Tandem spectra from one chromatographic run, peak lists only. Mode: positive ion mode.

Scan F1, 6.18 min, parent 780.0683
146.981	3
184.073	10
575.507	5
591.534	46
597.486	23
639.560	100
721.480	29
721.554	3
722.564	4
758.564	4
759.577	4
760.583	3
763.552	5

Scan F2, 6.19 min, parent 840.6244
184.073	11
653.549	12
654.553	18
655.559	100
699.536	6
782.571	94

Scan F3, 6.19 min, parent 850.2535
223.063	4
266.999	6
281.050	10
341.019	14
355.071	46
371.103	35
429.090	17
445.119	21
503.109	5
651.535	23
665.552	10
792.595	10
815.211	19
850.253	100

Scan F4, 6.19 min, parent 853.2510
355.071	11
356.072	11
357.070	11
358.068	7
371.105	8
372.104	8
373.099	8
446.121	5
447.122	6
653.546	11
654.554	69
668.571	6
818.212	15
853.251	100

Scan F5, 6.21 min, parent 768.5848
170.058	1
184.074	12
313.275	2
359.263	1
392.294	1
563.509	1
585.485	2
599.505	21
625.514	3
626.519	2
627.523	11
709.479	3
750.549	3
768.574	100

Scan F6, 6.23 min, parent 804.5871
184.074	24
619.564	2
621.484	6
745.478	6
746.571	80
782.569	4
783.574	5
784.585	20
804.585	100

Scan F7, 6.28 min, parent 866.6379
184.074	13
681.575	5
808.587	100
866.632	51

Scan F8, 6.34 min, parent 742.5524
184.074	5
313.274	4
314.278	7
315.281	3
599.504	11
600.507	17
601.511	100

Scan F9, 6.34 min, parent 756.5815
184.073	12
329.327	5
615.558	55
697.475	2
756.583	100

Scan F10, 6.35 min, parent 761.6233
184.073	100
185.076	19
186.077	14
376.258	13
377.267	13
385.272	21
386.279	28
576.509	22
577.520	81
599.501	7
620.502	7
621.485	9
625.509	7
703.605	6

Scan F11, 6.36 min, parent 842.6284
184.074	17
655.566	1
656.569	2
657.573	9
784.586	33
839.933	1
842.626	100

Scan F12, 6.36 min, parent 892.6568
184.073	14
834.603	100
892.646	87

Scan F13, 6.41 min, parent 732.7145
86.098	2
125.000	6
184.073	100
185.076	37
714.600	12
730.265	5

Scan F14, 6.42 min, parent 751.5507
184.073	88
185.076	28
327.291	3
579.536	100
610.531	5

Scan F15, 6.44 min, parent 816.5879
184.073	10
629.550	3
630.555	4
631.559	29
675.531	18
734.575	2
756.552	3
758.576	1
816.582	100

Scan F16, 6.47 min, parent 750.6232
125.000	1
184.073	34
185.076	1
364.261	5
365.266	7
366.268	4
385.275	8
386.278	15
387.281	12
509.286	1
609.517	8
732.524	1
748.228	2
750.619	100

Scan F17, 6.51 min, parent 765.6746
184.073	9
186.077	3
339.288	2
341.303	3
386.278	2
579.536	11
580.539	100
624.508	3
624.549	2
625.519	45

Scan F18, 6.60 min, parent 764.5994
184.073	11
185.076	6
186.077	6
187.080	1
579.535	17
623.516	1
762.160	1
764.597	100

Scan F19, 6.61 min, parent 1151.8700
184.071	11
599.497	10
723.511	3
760.584	88
761.589	70
762.586	8
762.610	4
782.568	100
783.576	62
784.557	7
784.590	7
795.598	5
834.574	6
1151.874	45

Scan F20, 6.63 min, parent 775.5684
184.074	53
292.301	3
293.305	2
385.274	84
386.278	100
390.277	53
391.281	44
508.284	5
509.287	8
633.528	3
634.529	51
757.537	8
773.065	2

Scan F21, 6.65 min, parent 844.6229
184.073	12
761.589	2
786.601	100

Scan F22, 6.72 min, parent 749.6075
184.073	76
185.076	14
203.180	4
269.228	4
292.300	5
361.274	100
364.262	28
387.290	63
390.278	71
464.315	3
484.285	10
510.300	5
609.526	60
732.529	9

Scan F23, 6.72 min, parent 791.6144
184.073	2
605.551	12
606.554	100
651.534	5

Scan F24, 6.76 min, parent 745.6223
184.073	34
603.532	5
604.539	64
727.617	2
745.614	100

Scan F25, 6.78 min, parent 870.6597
184.073	14
787.604	5
811.607	4
812.612	42
870.660	100

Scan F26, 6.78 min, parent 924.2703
223.065	2
266.999	3
281.053	6
297.080	2
341.020	8
355.070	27
371.103	24
429.090	20
445.121	15
503.110	3
519.141	3
837.619	8
889.229	13
924.272	100

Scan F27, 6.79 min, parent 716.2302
184.074	15
575.509	100
577.519	4
601.482	8
601.507	2
601.528	4
681.492	6
681.545	11
681.591	5
699.647	2

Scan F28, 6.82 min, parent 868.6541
184.073	10
683.596	22
810.603	100
868.643	57

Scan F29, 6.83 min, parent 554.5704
252.270	3
264.268	35
268.324	3
280.323	32
282.281	4
298.333	4
518.553	9
536.561	100
554.575	18

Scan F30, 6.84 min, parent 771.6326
184.073	28
185.076	3
341.304	3
342.310	5
343.312	5
628.539	26
629.541	22
630.546	100

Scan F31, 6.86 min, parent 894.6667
184.073	12
836.618	79
894.659	100

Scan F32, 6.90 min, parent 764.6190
184.073	66
280.302	3
293.284	3
361.273	9
376.263	3
378.276	45
387.290	100
389.306	10
401.304	4
404.294	6
510.299	7
579.534	78
623.540	48
746.551	6

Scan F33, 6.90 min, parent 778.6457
184.072	17
362.279	3
364.261	4
365.267	5
387.288	3
388.293	6
389.299	4
391.282	3
413.306	7
414.309	12
415.311	11
593.562	6
637.557	100
720.591	93

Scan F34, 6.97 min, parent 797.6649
184.073	93
185.076	11
608.571	3
654.553	22
655.557	18
656.560	100
795.080	4

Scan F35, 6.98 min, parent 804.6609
184.073	13
619.563	3
663.568	2
746.606	100
804.652	18

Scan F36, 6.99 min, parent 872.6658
184.073	10
772.622	2
813.622	2
814.622	13
872.658	100

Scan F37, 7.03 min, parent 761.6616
125.000	3
184.074	100
185.077	16
186.078	6
743.636	3

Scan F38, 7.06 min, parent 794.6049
184.073	12
653.549	34
654.549	1
735.530	5
794.598	100

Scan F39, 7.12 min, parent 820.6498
184.073	14
341.304	4
679.567	100
680.570	3
761.541	3
762.602	59

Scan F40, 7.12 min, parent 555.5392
253.270	3
254.271	2
264.268	13
265.272	27
266.274	21
267.281	6
283.281	3
507.527	3
519.528	5
535.536	6
537.532	100
555.545	21

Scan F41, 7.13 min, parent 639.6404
88.114	29
264.264	4
454.109	2
510.170	2
510.197	5
524.470	8
534.519	8
534.539	8
552.533	9
566.268	2
566.356	2
622.319	31
622.414	2
639.640	100

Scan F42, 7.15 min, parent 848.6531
184.074	16
185.076	2
789.618	9
790.624	75
848.657	100

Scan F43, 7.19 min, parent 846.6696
184.073	11
788.616	100
846.666	24

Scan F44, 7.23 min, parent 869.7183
184.073	16
684.600	4
811.669	100
869.716	16

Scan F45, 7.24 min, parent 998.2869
223.064	1
266.999	2
281.051	7
297.083	1
341.019	7
355.071	22
371.102	24
415.040	1
429.090	17
445.121	16
503.109	9
519.140	3
963.252	15
998.290	100

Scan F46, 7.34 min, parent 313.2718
57.072	3
65.040	2
71.086	2
91.056	59
95.089	3
121.032	3
149.023	86
205.085	20
230.140	2
239.072	6
239.245	2
257.255	4
296.202	3
313.275	100

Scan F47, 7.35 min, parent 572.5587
95.090	4
239.235	5
299.251	15
299.287	36
313.275	38
355.282	5
383.310	4
411.335	8
425.330	13
537.467	15
537.522	100
537.543	14
555.395	5
572.556	33

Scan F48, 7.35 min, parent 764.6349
184.073	5
185.077	1
264.268	9
282.279	1
577.502	1
579.534	44
580.528	1
584.577	4
586.597	1
602.580	1
623.505	2
623.610	27
764.635	100

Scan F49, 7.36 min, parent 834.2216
184.073	11
281.051	6
341.018	6
355.071	27
371.102	30
429.094	9
445.124	10
605.551	4
606.556	9
651.581	5
747.576	9
775.583	11
776.615	21
834.223	100

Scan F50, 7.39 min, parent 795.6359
184.073	2
612.570	6
632.564	1
654.557	8
655.564	13
736.560	13
752.529	1
795.628	100

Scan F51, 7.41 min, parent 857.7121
184.073	12
672.591	2
716.629	5
798.612	3
799.665	100
857.721	19

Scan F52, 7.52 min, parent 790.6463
184.073	16
185.076	2
186.077	1
264.267	1
605.550	23
732.557	1
790.638	100

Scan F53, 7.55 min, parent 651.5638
59.062	21
235.027	4
329.330	14
347.170	3
616.560	13
633.614	17
651.574	100

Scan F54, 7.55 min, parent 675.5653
59.065	4
184.073	33
313.242	64
328.327	52
387.292	28
577.519	35
616.178	36
618.183	12
640.579	37
658.587	19
675.560	100

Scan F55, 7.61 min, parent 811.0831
184.072	68
626.582	15
627.591	59
628.590	38
649.632	8
652.593	6
670.576	8
750.575	33
751.579	83
752.581	100
776.593	23
787.665	90
793.679	8
809.046	6

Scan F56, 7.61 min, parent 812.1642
184.073	68
627.534	59
652.591	9
750.573	15
751.579	15
752.580	18
753.571	29
776.606	17
777.600	12
787.667	55
788.672	64
809.643	84
810.646	100
812.161	36

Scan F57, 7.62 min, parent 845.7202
184.073	16
787.669	100
845.722	17

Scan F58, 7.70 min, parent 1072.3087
221.084	1
266.999	2
281.051	4
341.018	5
355.070	17
371.101	17
429.088	12
445.120	12
503.107	6
519.139	2
577.126	2
1021.235	1
1037.265	14
1072.308	100

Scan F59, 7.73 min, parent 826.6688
184.073	12
683.594	1
684.602	2
685.603	15
826.663	100

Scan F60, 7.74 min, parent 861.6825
184.072	1
633.570	1
678.614	10
802.604	18
861.682	100

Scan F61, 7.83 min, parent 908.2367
223.065	2
267.000	3
281.053	6
297.082	2
341.020	7
355.070	22
371.101	24
429.088	12
445.121	16
490.357	4
503.105	2
807.658	2
848.636	2
908.241	100

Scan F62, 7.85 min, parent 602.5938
313.273	55
314.275	2
328.322	2
329.328	57
567.556	100
585.567	9
602.594	37

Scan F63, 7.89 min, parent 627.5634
59.062	6
227.179	4
269.226	5
283.242	2
293.227	15
311.237	36
328.325	58
329.250	5
339.290	58
385.274	13
387.290	3
592.567	100
609.522	18
610.578	9

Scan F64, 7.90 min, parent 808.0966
184.074	10
307.302	3
389.307	3
390.278	4
392.293	45
417.337	100
419.351	10
540.346	7
623.501	2
667.602	39
749.620	2
752.561	7
790.617	6

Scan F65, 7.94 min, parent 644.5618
215.178	1
223.149	2
227.179	2
240.269	2
269.227	3
293.226	9
311.237	17
329.248	2
361.275	3
385.273	17
387.289	33
609.522	21
627.536	45
644.555	100

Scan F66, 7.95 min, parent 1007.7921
413.266	69
617.511	100
1007.790	60

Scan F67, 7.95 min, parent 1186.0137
591.495	35
617.512	100
1186.021	51

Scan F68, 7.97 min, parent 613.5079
313.275	34
314.279	35
339.291	29
340.295	36
577.519	3
578.523	100
596.534	10

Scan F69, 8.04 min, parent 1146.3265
221.085	1
266.999	2
281.051	5
341.019	5
355.070	18
371.102	18
429.090	17
445.121	14
503.108	6
519.138	3
577.127	2
1095.259	2
1111.289	19
1146.327	100

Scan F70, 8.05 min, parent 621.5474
262.253	16
263.259	16
265.252	3
280.265	3
288.241	3
339.290	40
361.276	2
573.583	3
585.585	10
586.529	9
603.528	16
603.589	100
604.537	17
621.553	69

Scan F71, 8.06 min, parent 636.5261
252.273	3
264.268	35
278.290	4
282.281	5
521.466	3
588.627	3
600.618	11
618.615	100
619.566	3
619.610	3

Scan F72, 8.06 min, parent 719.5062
184.071	36
319.192	11
321.212	89
577.507	14
578.526	86
604.516	37
604.543	100
621.527	12
628.615	12
646.620	12
659.470	37
659.499	76
659.532	28
702.516	22

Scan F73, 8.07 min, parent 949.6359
199.073	4
219.174	23
255.135	8
311.198	5
602.316	2
658.383	5
764.433	4
820.465	4
820.504	10
876.555	18
889.618	3
891.714	2
932.621	24
949.646	100

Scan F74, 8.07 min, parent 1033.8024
184.075	4
413.266	34
633.631	4
643.533	100
837.674	20
838.692	16
957.741	16
1033.804	78

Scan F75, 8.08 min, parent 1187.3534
59.065	1
815.710	4
816.688	6
837.654	5
864.149	4
876.679	4
877.199	3
1187.346	100

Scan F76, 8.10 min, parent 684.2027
147.066	1
207.030	2
221.083	6
266.997	2
281.050	2
295.102	1
324.990	1
341.018	15
355.068	10
400.980	2
429.088	21
489.057	1
667.171	2
684.202	100

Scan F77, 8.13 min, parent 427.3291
136.934	2
162.947	20
185.118	8
222.024	4
243.140	2
264.271	10
265.276	4
295.206	2
315.243	5
344.990	2
383.175	3
418.324	25
418.819	14
427.328	100

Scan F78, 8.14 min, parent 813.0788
184.073	100
207.997	3
342.314	2
627.530	13
628.535	65
632.636	6
633.646	6
650.651	6
651.640	6
651.672	3
794.661	2
795.662	3
795.704	4
811.089	3

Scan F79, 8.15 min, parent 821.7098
184.073	1
614.622	1
638.644	5
762.635	14
763.616	1
821.699	100

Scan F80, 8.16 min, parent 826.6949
184.073	24
654.617	12
655.623	3
685.612	6
778.609	26
779.610	7
808.695	3
815.698	100
816.702	39

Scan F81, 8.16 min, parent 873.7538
184.073	14
815.700	100
873.745	27

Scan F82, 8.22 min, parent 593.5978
59.063	1
281.293	1
309.329	10
310.311	23
325.274	2
327.336	7
338.345	1
339.288	4
515.517	1
575.485	1
575.515	1
575.551	7
575.590	1
593.593	100

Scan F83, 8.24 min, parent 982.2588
223.064	1
266.999	2
281.051	5
297.083	2
341.018	6
355.070	17
371.102	19
415.034	1
429.090	9
445.121	14
503.107	2
519.139	3
595.132	1
982.260	100

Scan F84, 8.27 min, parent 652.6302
265.271	6
284.258	3
313.271	3
339.292	32
341.308	4
351.288	4
353.305	32
379.322	3
537.484	4
537.507	3
616.626	5
617.550	100
634.635	34
635.566	11

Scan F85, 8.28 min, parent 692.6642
59.062	6
301.141	15
302.148	11
314.278	4
413.266	28
414.266	50
418.341	2
419.344	5
577.517	82
657.545	2
657.578	6
675.486	4
675.580	16
692.661	100

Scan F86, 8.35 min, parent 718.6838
184.074	10
339.283	4
340.289	7
341.298	7
344.295	4
417.330	4
418.337	8
419.340	11
577.522	62
603.531	100
683.583	22
683.638	5
701.592	44
718.684	19

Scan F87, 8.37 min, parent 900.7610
573.487	26
604.581	24
622.616	45
627.472	43
629.477	52
633.640	29
794.696	100
795.688	80
812.708	51
813.689	48
840.587	28
840.692	88
883.695	50
883.725	24

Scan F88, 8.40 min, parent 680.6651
59.063	17
264.268	2
409.333	1
439.200	1
495.266	5
551.329	5
565.519	1
604.602	7
607.392	9
620.502	1
622.622	1
663.456	28
678.495	2
680.666	100

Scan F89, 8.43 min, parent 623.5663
252.269	4
253.272	3
264.269	37
265.272	32
282.279	6
283.283	6
575.595	5
587.596	17
605.606	100

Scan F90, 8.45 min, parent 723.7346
102.127	21
264.268	7
586.575	5
604.607	16
607.371	5
607.393	8
608.573	5
622.611	12
625.511	5
632.624	5
663.452	33
664.457	8
706.490	10
723.732	100

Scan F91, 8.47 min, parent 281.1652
93.035	2
121.028	3
122.032	4
123.036	3
149.023	41
150.026	79
151.028	100
205.086	4
206.089	7
207.091	17
281.165	23

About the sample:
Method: QTOF positive mode
Run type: pooled QC
Dataset: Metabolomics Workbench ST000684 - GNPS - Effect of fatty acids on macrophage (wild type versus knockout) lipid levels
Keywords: Metabolomics Workbench, ST000684, MS analysis
